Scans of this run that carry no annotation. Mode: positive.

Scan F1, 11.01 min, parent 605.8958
226.952 100
200.951 62
404.917 43
362.928 43
336.931 42
265.961 40
401.941 40
158.965 36
357.914 23
430.911 21
363.931 19
337.260 18
266.016 17
565.047 17
198.197 17
469.945 17
540.886 17
421.901 16
464.904 15
603.558 15
356.928 15
603.433 15
324.228 14
545.450 14
225.149 14
579.922 14
337.948 14
491.921 14
373.160 13
433.353 13
431.912 13
538.888 13
539.147 13
556.061 13
479.844 12
228.957 12

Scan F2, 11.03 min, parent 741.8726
336.923 100
226.951 90
265.961 63
158.963 37
404.910 34
469.932 25
200.951 23
472.924 23
430.909 22
532.870 18
401.943 17
472.913 17
537.904 17
401.914 17
403.020 17
572.840 17
110.951 17
674.435 17
295.949 16
561.899 16
373.936 16
502.869 16
573.841 16
650.880 16
423.818 16
471.920 16
566.888 16
150.126 15
739.438 15
222.006 15
738.514 15
175.959 14
508.934 14
227.949 13
261.896 13
343.055 13

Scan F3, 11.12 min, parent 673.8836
226.952 100
200.951 79
265.964 73
336.926 41
197.974 34
158.961 25
227.958 23
402.913 21
430.948 21
311.932 20
573.164 20
269.991 18
283.116 18
514.883 18
298.912 17
446.901 17
268.940 17
362.915 16
294.076 16
378.901 16
337.940 16
424.884 16
266.955 15
323.174 15
437.875 15
660.845 15
381.291 14
401.932 14
336.887 13
255.931 13
332.906 13
333.942 13
469.920 13
349.269 12
221.976 12
632.651 12

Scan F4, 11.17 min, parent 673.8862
200.953 100
265.963 75
336.931 51
226.949 45
268.963 22
362.939 20
636.411 18
379.924 17
543.847 17
616.660 17
270.989 16
435.900 16
655.719 16
515.869 15
158.966 14
174.963 14
310.925 14
294.934 14
640.404 14
264.930 13
129.988 13
265.919 13
243.938 12
473.903 12
430.938 12
268.936 11
379.161 11
203.065 11
333.950 11
267.967 11
242.929 11
228.999 10
239.976 10
511.912 10
566.883 10
607.409 10

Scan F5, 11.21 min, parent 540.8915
200.952 100
129.988 62
226.954 41
158.964 31
138.062 24
285.099 20
301.149 20
379.922 19
132.989 18
175.952 18
265.277 18
265.965 18
221.971 17
337.926 17
410.229 16
252.877 15
283.270 14
336.939 14
403.109 14
194.030 13
198.999 13
197.979 13
299.314 13
472.898 13
483.285 13
174.950 13
310.925 13
293.139 12
269.076 12
203.244 11
335.129 11
227.947 11
243.941 11
311.294 11
135.007 10
378.910 10

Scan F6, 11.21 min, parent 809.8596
226.951 100
430.916 62
265.960 42
294.934 35
362.928 35
158.966 30
469.921 27
472.899 25
540.898 25
256.973 24
404.922 23
420.890 22
336.929 21
227.962 21
798.812 20
401.931 20
566.889 20
174.939 19
394.299 18
200.953 18
221.974 17
393.324 17
508.765 17
605.898 16
704.863 16
352.905 16
695.673 16
432.930 16
536.226 16
150.128 15
650.897 15
498.906 14
600.904 14
228.956 14
269.971 14
470.901 14

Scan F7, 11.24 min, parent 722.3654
226.952 100
362.922 24
336.932 22
200.953 21
378.912 21
129.989 20
265.968 17
228.951 14
430.920 14
337.946 14
379.951 13
243.939 13
653.512 13
351.025 12
451.036 12
405.929 12
566.886 12
135.004 12
333.956 11
498.909 11
178.920 11
366.899 11
158.964 10
592.849 10
608.884 10
404.902 10
469.929 10
537.902 10
588.516 10
653.441 10
420.876 10
719.559 10
270.985 9
310.913 9
472.944 9
519.244 9

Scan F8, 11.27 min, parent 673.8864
226.948 100
200.949 85
336.928 68
265.963 44
362.923 43
158.960 31
578.893 23
411.194 21
294.942 18
544.865 18
268.939 17
403.942 17
336.082 16
197.071 16
337.156 16
249.111 16
535.306 16
285.271 15
427.047 15
430.909 15
404.917 14
535.250 14
129.986 13
498.906 13
228.953 13
619.091 13
446.889 13
242.959 12
283.121 12
470.941 12
505.043 12
610.844 12
375.251 12
441.136 12
243.940 11
517.412 11

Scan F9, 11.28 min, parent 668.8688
226.949 100
158.964 60
430.912 58
362.926 53
498.903 43
227.952 41
634.867 24
566.897 19
276.933 17
218.920 15
425.141 15
132.992 15
363.933 14
398.875 14
431.923 14
200.948 13
466.985 13
570.853 13
551.118 13
294.932 13
434.884 13
270.985 12
303.230 12
306.064 12
159.962 12
311.931 12
464.889 12
326.926 11
532.873 11
203.041 11
332.266 11
636.905 11
396.890 10
568.868 10
311.144 10
472.896 9

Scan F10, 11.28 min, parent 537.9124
200.949 100
129.986 33
197.968 27
226.949 22
158.964 19
265.963 18
144.952 16
130.989 15
494.158 13
197.107 13
226.979 12
453.786 12
161.018 12
299.905 11
535.329 11
281.156 11
122.101 10
294.932 9
264.958 9
140.955 7
481.242 7
135.006 7
283.811 7
223.023 6
234.241 5
200.895 4

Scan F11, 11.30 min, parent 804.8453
226.949 100
362.926 61
430.913 36
152.954 25
158.965 25
498.887 23
421.891 22
498.925 21
771.842 21
702.867 18
200.950 17
243.936 17
499.907 17
566.883 17
770.857 16
433.067 15
432.897 15
464.884 15
634.864 15
227.254 15
583.892 15
135.003 14
569.901 14
744.312 14
801.585 14
278.169 14
463.875 14
584.931 13
772.877 13
431.515 13
469.921 13
566.073 13
801.512 13
420.972 12
420.903 12
601.171 12

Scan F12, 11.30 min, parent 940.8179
226.948 100
362.924 31
498.886 29
430.911 26
906.811 25
634.876 19
158.962 19
566.901 18
506.939 17
129.991 17
770.847 15
839.331 15
488.119 14
317.214 14
409.262 13
803.891 13
265.962 12
294.948 12
702.837 12
809.861 12
362.992 12
605.899 12
694.958 12
804.806 12
735.807 11
771.381 11
599.879 11
758.348 11
737.876 11
469.917 10
718.847 10
383.238 10
396.012 10
761.937 10
838.810 10
842.320 10

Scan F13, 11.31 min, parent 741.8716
265.960 100
226.951 57
404.906 50
200.952 49
336.923 49
243.934 38
333.948 27
294.938 27
430.920 27
540.872 21
372.741 20
421.895 20
226.981 19
262.175 19
268.938 19
640.796 18
197.968 18
575.841 17
123.039 17
268.967 17
401.932 17
500.908 17
366.904 16
158.962 16
362.924 16
369.184 16
444.904 16
437.168 16
264.920 15
467.224 15
330.986 15
473.924 15
255.964 15
363.933 15
566.878 15
432.901 14

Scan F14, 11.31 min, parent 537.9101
200.949 100
129.987 47
265.957 44
197.973 38
158.963 33
226.949 30
266.956 26
130.991 19
337.023 17
535.304 16
211.090 15
357.139 15
267.975 15
394.307 14
298.930 13
500.165 13
336.930 12
240.961 11
303.139 11
336.957 11
230.923 11
239.958 11
221.972 11
267.060 11
385.188 11
201.950 10
473.889 10
482.349 10
131.993 9
231.922 9
536.304 9
214.994 9
302.792 9
270.152 9
476.237 8
242.924 8

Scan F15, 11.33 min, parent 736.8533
226.949 100
430.916 78
498.895 34
362.924 28
702.854 22
566.886 21
634.868 21
294.940 17
158.966 16
635.892 14
333.945 12
396.995 12
531.029 12
429.334 11
734.683 11
481.187 10
703.096 10
634.891 9
352.905 9
631.109 9
704.860 9
363.925 9
472.984 9
535.340 9
364.145 8
599.049 8
734.532 8
228.953 8
382.291 8
480.833 8
602.962 8
250.151 8
556.905 8
567.859 8
242.926 8
399.775 8

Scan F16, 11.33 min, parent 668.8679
226.947 100
430.915 53
362.927 30
566.875 27
498.911 21
158.965 18
634.877 18
294.938 15
431.920 13
535.432 11
265.964 10
352.886 9
276.929 9
474.938 8
433.932 8
502.878 8
267.115 7
532.319 7
227.953 7
635.852 7
636.866 7
331.003 7
398.114 7
432.913 7
500.903 7
568.888 7
268.874 7
333.950 7
461.922 7
277.170 6
381.292 6
430.975 6
601.458 6
610.856 6
466.940 6
228.952 6

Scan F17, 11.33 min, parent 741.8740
226.948 100
336.926 78
158.962 53
430.912 52
362.920 44
265.959 42
404.933 33
333.940 27
404.901 22
464.196 21
137.057 20
642.469 20
294.934 19
336.986 18
200.953 18
502.877 18
672.415 18
394.307 17
366.184 17
378.894 17
381.280 17
437.871 17
242.920 16
739.568 16
230.922 15
268.949 15
319.219 15
371.174 15
446.896 15
498.912 15
266.969 15
310.921 14
472.884 14
337.925 13
243.957 13
446.954 13

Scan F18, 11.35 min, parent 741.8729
226.951 100
336.929 80
265.960 66
200.949 50
362.923 39
266.972 36
401.940 33
251.123 24
520.347 22
490.362 21
386.227 20
294.951 18
293.158 18
363.928 18
502.892 18
541.254 18
337.936 17
503.404 17
540.889 17
158.967 16
228.951 16
430.904 16
233.082 15
702.886 15
381.291 15
403.943 15
431.910 15
592.850 15
645.893 15
223.092 15
469.933 15
718.462 15
270.972 14
437.879 14
446.914 14
471.919 14

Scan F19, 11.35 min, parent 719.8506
226.951 100
430.910 26
242.928 22
243.941 22
265.954 22
379.915 21
404.911 19
352.896 18
216.923 17
158.968 17
446.901 17
244.989 15
252.870 15
598.962 15
244.940 15
463.218 15
362.919 14
294.940 14
677.265 14
281.928 13
311.921 13
675.464 13
469.928 13
395.896 12
465.220 12
310.906 12
459.892 12
530.864 12
608.886 12
451.150 11
333.938 11
401.922 11
449.182 11
532.883 11
378.901 11
458.953 11

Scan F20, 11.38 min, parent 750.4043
709.381 100
710.386 49
711.383 41
712.379 26
713.383 7
326.906 5
404.928 5
381.307 5
712.482 5
420.899 5
570.870 5
678.950 5
750.395 5
294.936 5
459.892 5
479.215 5
236.165 5
243.941 5
393.307 5
500.921 5
592.899 5
90.975 4
136.014 4
200.955 4
265.963 4
408.376 4
406.973 4
529.041 4
158.961 4
402.944 4
438.266 4
354.907 4
336.933 4
634.875 4
713.638 4
711.879 4

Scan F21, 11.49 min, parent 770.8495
226.951 100
362.928 35
430.916 28
294.941 9
498.904 8
227.948 6
363.938 5
158.965 5
431.922 4
567.905 4
634.897 4
566.897 3
297.002 3
265.956 3

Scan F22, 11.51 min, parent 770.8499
226.951 100
362.925 40
430.914 21
294.938 16
158.962 8
363.926 5
498.906 4
566.892 4
227.951 3
228.957 3
432.921 3

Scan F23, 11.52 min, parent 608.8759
200.950 100
226.953 66
265.959 45
129.989 37
336.934 27
266.968 24
158.961 23
270.975 22
547.355 20
135.006 20
606.476 20
283.242 17
293.209 17
496.591 15
309.172 15
395.302 15
201.949 14
239.963 14
294.929 14
369.125 13
475.900 13
159.967 13
313.160 12
571.449 12
243.944 12
158.851 11
421.849 11
158.999 11
446.899 11
427.899 10
525.330 10
268.945 10
201.180 9
250.159 9
269.928 9
550.722 9

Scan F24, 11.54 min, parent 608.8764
336.928 100
226.953 63
200.952 53
404.921 50
265.963 40
158.967 36
447.908 35
268.943 22
362.926 22
270.979 20
430.915 20
434.286 20
333.950 19
244.913 18
245.099 18
519.882 18
266.962 18
583.913 17
271.987 17
312.032 17
469.931 17
565.838 16
243.942 16
435.261 16
337.926 16
406.846 16
472.904 16
334.959 15
364.165 15
406.939 14
583.869 14
202.958 13
242.926 13
397.289 13
393.305 13
405.904 12

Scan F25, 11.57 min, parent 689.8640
226.955 100
362.926 44
420.881 38
336.928 36
430.917 34
404.913 32
282.953 27
158.963 22
265.966 21
624.844 21
352.901 20
608.882 20
472.948 19
418.995 19
242.930 18
158.988 17
209.077 17
656.981 17
687.537 16
266.972 16
294.942 16
498.890 16
537.906 15
570.863 15
634.900 15
159.963 15
443.945 15
469.933 15
541.874 15
431.914 15
440.935 15
620.548 15
447.331 14
606.975 14
673.876 14
270.977 14

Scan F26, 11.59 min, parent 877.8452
226.948 100
430.911 52
158.965 50
472.903 42
469.919 31
404.921 30
265.967 27
401.934 26
336.927 24
362.921 22
402.936 22
498.903 22
260.153 22
430.815 21
470.932 21
540.895 21
281.927 19
605.041 19
473.900 19
599.448 19
608.871 19
874.674 17
243.937 16
333.952 15
446.895 15
499.916 15
431.910 15
702.851 15
228.953 14
294.921 14
447.905 14
537.912 14
803.681 14
227.955 14
174.933 13
469.984 13

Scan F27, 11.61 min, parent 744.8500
226.948 100
472.895 43
430.915 38
242.927 37
469.917 35
265.965 30
404.916 27
651.888 26
336.923 25
362.923 25
294.936 21
719.838 20
200.947 20
338.934 20
473.903 20
501.056 19
389.144 18
515.906 18
245.927 18
359.189 18
703.870 18
540.892 17
437.868 17
368.879 17
158.964 16
735.026 16
608.872 15
470.929 15
718.802 15
582.874 15
405.928 14
474.948 14
718.891 14
363.944 14
579.908 14
329.240 14

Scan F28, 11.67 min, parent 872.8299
226.951 100
770.843 35
227.955 26
362.931 26
634.873 24
498.886 24
566.901 21
431.918 18
702.865 14
673.879 13
260.707 12
702.925 12
158.964 12
229.955 11
583.373 11
242.945 11
412.764 11
683.990 11
433.957 10
741.877 10
632.922 9
605.921 9
600.850 9
603.189 8
665.853 8
693.821 8
868.749 8
265.958 8
336.924 8
432.926 8
702.698 8
78.107 8
567.879 8
737.883 8
430.931 7
472.907 7

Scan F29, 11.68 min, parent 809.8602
226.950 100
362.928 55
401.947 34
404.922 29
150.125 28
158.969 23
472.903 20
719.864 20
469.919 18
336.926 17
404.997 16
625.832 16
294.934 15
195.096 15
638.813 15
567.888 14
447.923 14
448.910 14
540.896 14
568.904 14
648.462 14
265.963 14
599.421 14
537.392 13
708.995 13
200.955 13
490.857 12
395.153 12
431.932 12
266.955 12
332.928 12
566.896 12
608.883 12
634.866 12
268.939 11
706.856 11

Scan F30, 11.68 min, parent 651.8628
226.950 100
158.961 61
243.942 58
242.929 37
265.967 33
227.952 30
200.946 28
362.926 26
310.930 18
401.927 17
352.890 17
404.905 17
311.009 16
581.466 16
170.990 16
253.061 16
338.160 15
174.957 15
329.195 15
216.926 15
336.934 15
422.889 15
532.958 15
393.300 14
175.954 13
648.421 13
107.968 13
413.897 13
468.886 13
273.139 13
562.835 13
608.872 12
649.388 12
341.160 11
447.911 11
244.921 11

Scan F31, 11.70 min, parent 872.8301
226.952 100
362.924 47
430.914 41
498.897 26
634.877 22
158.963 21
566.870 20
702.857 19
702.877 18
295.956 15
281.934 15
566.886 15
805.776 14
381.058 14
489.279 13
431.919 13
432.929 13
691.530 12
226.829 12
666.828 12
703.855 12
294.940 11
770.838 11
692.856 11
735.142 11
430.976 11
484.996 11
669.189 11
229.927 10
568.954 10
741.881 10
365.022 10
532.856 10
605.920 10
342.160 10
363.924 10

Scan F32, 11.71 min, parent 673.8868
226.950 100
265.960 84
200.950 58
362.926 43
336.927 41
447.896 39
158.961 22
294.936 21
129.988 21
243.944 20
401.950 20
128.952 20
242.919 19
310.924 19
366.899 18
293.994 16
498.922 16
239.963 16
376.920 16
416.389 16
430.906 16
337.910 15
579.355 15
268.957 14
379.903 14
515.890 14
262.157 14
302.985 14
531.428 14
574.865 14
540.884 13
197.983 13
295.938 13
401.244 13
420.901 13
446.885 13

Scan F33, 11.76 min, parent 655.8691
226.953 100
430.920 43
158.964 34
566.895 32
469.918 27
472.913 24
498.912 23
362.928 23
297.139 19
628.844 18
227.950 17
623.386 17
409.170 17
589.436 17
265.958 17
398.830 17
605.861 17
615.604 17
294.929 16
537.915 16
336.937 16
432.910 15
474.909 15
311.919 14
330.848 14
266.949 13
404.938 13
470.915 13
460.897 13
591.511 13
406.959 13
295.112 12
296.951 12
312.911 12
316.998 12
608.899 12

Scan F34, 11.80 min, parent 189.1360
134.095 100
149.120 58
150.121 16
161.117 14
159.096 13
173.106 13
175.123 12
119.090 12
135.099 12
148.113 11
108.906 11
117.070 10
174.129 9
189.138 9
145.089 9
151.891 8
174.095 8
149.965 7
146.093 6
138.846 5
150.145 5
158.097 5

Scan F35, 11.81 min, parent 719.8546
226.952 100
242.920 35
158.965 26
362.920 22
265.959 22
337.917 22
294.943 20
540.892 20
362.950 18
430.910 18
353.233 18
266.009 17
181.080 15
227.953 15
174.952 14
182.091 14
244.923 13
311.019 13
401.942 13
129.989 13
379.909 13
432.925 12
437.188 12
712.691 12
270.975 12
402.944 12
404.915 11
197.978 11
237.224 11
411.151 11
378.915 11
181.152 11
523.352 11
200.946 10
328.898 10
446.887 10

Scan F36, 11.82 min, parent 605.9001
200.951 100
226.949 71
336.925 45
129.986 45
265.959 40
158.962 29
243.937 22
227.042 21
366.910 17
435.250 17
333.174 17
541.443 17
222.964 16
216.931 14
362.937 14
425.141 14
489.264 14
430.913 14
294.932 14
346.235 14
359.178 14
545.330 13
242.934 13
197.973 13
402.041 12
228.953 11
264.928 11
174.936 11
528.312 11
515.238 11
434.880 11
282.318 10
602.462 10
389.349 10
359.099 9
603.405 9

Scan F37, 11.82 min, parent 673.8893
265.960 100
226.950 68
200.949 55
336.927 46
158.963 30
430.912 23
404.906 22
369.204 16
129.987 16
400.219 15
265.995 15
242.918 14
268.938 14
345.251 14
563.464 13
515.909 13
160.960 13
469.927 12
561.180 12
671.578 12
672.372 12
607.426 12
294.942 12
336.962 12
235.999 11
243.934 11
362.922 11
393.298 11
475.392 11
239.971 10
266.954 10
333.951 10
434.863 10
652.865 10
671.511 10
315.184 10

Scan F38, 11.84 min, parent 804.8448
226.951 100
430.916 57
566.892 23
362.927 17
634.869 13
770.867 13
498.899 12
363.931 12
146.114 10
136.051 10
564.448 10
600.794 10
420.889 10
61.939 10
464.855 10
267.191 9
488.864 9
499.893 9
158.965 8
364.923 8
505.881 8
597.073 8
616.821 8
227.961 8
702.867 8
461.027 8
513.063 8
294.944 8
673.886 7
431.921 7
605.917 7
137.118 7
669.173 7
270.975 7
531.864 7
532.869 7

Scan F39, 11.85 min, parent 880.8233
217.104 100
608.881 52
226.950 47
472.903 26
430.940 21
610.894 19
673.928 19
676.833 19
362.927 19
469.931 19
605.899 18
242.922 18
106.950 16
215.098 15
744.852 15
265.974 13
430.911 13
430.925 13
213.114 12
218.912 12
465.229 12
215.133 12
676.871 12
401.946 11
537.942 11
724.775 11
741.887 11
745.827 11
826.842 11
158.969 11
218.118 11
465.104 11
608.045 11
833.074 11
538.923 11
435.180 11

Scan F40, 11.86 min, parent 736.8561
226.951 100
430.913 58
362.929 57
566.891 33
498.910 31
702.871 25
158.964 19
703.866 18
634.877 17
734.513 16
137.058 13
393.904 13
462.866 12
431.913 12
226.995 12
265.964 11
393.323 11
420.898 11
475.928 11
409.185 10
174.936 10
228.961 10
363.934 10
430.519 9
536.866 9
227.958 9
448.863 9
469.925 9
364.924 9
294.944 9
333.175 9
359.968 8
705.877 8
396.158 8
600.883 8
406.215 8

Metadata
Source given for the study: Scleractinia
MS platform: maXis
Preparation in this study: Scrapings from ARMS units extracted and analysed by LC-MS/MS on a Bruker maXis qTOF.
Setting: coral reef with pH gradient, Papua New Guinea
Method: maXis qTOF LC-MS
Material: ARMS unit scrapings
Study: Papua New Guinea pH gradient ARMS
